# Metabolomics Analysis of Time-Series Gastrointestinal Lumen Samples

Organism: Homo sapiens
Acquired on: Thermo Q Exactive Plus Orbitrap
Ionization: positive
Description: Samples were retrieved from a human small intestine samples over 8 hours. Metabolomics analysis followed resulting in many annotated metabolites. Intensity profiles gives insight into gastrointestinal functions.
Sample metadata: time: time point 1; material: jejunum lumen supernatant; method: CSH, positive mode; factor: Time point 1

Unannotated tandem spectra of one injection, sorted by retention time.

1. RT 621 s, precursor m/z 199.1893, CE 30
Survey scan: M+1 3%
strong (>30%): 199.1893
weak (<5%): 74.0966 83.0857 100.0760

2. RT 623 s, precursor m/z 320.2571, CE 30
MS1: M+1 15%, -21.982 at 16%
strong (>30%): 320.2570
weak (<5%): 96.1698 112.8133 117.6830 302.8903

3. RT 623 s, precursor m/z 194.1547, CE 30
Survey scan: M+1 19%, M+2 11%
strong (>30%): 194.1546
weak (<5%): 98.0604 135.0447

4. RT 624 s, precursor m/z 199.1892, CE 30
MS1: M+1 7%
strong (>30%): 199.1893
weak (<5%): 74.0965 83.0859 100.0761

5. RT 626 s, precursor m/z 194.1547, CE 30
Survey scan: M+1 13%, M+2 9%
strong (>30%): 194.1545
weak (<5%): 98.0601 135.0443

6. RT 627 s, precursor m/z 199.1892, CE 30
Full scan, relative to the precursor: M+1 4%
strong (>30%): 199.1893
weak (<5%): 74.0966

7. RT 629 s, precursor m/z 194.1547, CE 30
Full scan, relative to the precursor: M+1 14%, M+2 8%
strong (>30%): 194.1546
weak (<5%): 98.0604 135.0447

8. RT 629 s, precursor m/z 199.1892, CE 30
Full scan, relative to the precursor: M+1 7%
strong (>30%): 199.1893
weak (<5%): 74.0966 111.1172

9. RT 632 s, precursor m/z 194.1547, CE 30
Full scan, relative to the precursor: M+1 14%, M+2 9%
strong (>30%): 194.1546
weak (<5%): 98.0601 135.0442

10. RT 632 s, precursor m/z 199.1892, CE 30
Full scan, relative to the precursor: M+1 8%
strong (>30%): 199.1893
weak (<5%): 74.0966 83.0857

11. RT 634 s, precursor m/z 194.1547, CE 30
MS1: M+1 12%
strong (>30%): 194.1546
weak (<5%): 98.0603 135.0446

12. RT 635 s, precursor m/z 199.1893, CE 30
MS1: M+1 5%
strong (>30%): 199.1894
weak (<5%): 74.0967

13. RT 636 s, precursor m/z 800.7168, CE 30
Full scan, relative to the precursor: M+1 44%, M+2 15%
strong (>30%): 86.9036 107.8650 333.2773 382.9268

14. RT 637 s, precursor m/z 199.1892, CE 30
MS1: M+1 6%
strong (>30%): 199.1893
weak (<5%): 74.0965 111.1170

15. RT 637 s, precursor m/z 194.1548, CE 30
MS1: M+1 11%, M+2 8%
strong (>30%): 194.1546
weak (<5%): 98.0605 135.0443

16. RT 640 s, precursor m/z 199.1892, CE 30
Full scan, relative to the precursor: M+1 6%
strong (>30%): 199.1893
weak (<5%): 74.0965 83.0857

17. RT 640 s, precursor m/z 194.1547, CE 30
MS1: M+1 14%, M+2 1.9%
strong (>30%): 194.1546
weak (<5%): 98.0603 135.0447

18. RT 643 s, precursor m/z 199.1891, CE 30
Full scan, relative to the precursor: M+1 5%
strong (>30%): 199.1893
weak (<5%): 74.0967 83.0858 84.0893 100.0759

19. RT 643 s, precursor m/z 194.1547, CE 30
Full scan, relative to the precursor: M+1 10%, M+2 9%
strong (>30%): 194.1545
weak (<5%): 135.0447

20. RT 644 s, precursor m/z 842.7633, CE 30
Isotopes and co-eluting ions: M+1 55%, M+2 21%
strong (>30%): 88.1123

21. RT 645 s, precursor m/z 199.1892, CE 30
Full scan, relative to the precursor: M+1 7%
strong (>30%): 199.1893
weak (<5%): 74.0966 83.0854 100.0760

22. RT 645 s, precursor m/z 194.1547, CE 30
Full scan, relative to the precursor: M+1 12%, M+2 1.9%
strong (>30%): 194.1545
weak (<5%): 98.0602 135.0442

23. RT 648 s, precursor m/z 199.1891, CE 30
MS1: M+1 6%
strong (>30%): 199.1892
weak (<5%): 74.0965 100.0755

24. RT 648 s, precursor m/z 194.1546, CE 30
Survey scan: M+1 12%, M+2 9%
strong (>30%): 194.1545
weak (<5%): 98.0603 135.0445

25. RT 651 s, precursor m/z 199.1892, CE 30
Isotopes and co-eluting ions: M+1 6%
strong (>30%): 199.1892
weak (<5%): 74.0966 84.0892

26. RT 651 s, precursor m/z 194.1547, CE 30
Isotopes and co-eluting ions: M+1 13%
strong (>30%): 194.1545
weak (<5%): 98.0601 135.0447

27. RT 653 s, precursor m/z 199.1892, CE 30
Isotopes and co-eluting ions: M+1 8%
strong (>30%): 199.1893
weak (<5%): 74.0966

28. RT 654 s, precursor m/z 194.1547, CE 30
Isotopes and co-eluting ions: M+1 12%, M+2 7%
strong (>30%): 194.1545
weak (<5%): 98.0603 135.0444

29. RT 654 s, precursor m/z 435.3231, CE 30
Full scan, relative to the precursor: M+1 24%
strong (>30%): 81.5354 102.8324 211.7689

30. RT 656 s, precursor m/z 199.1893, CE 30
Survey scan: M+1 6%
strong (>30%): 199.1893
weak (<5%): 74.0966 83.0857 100.0758
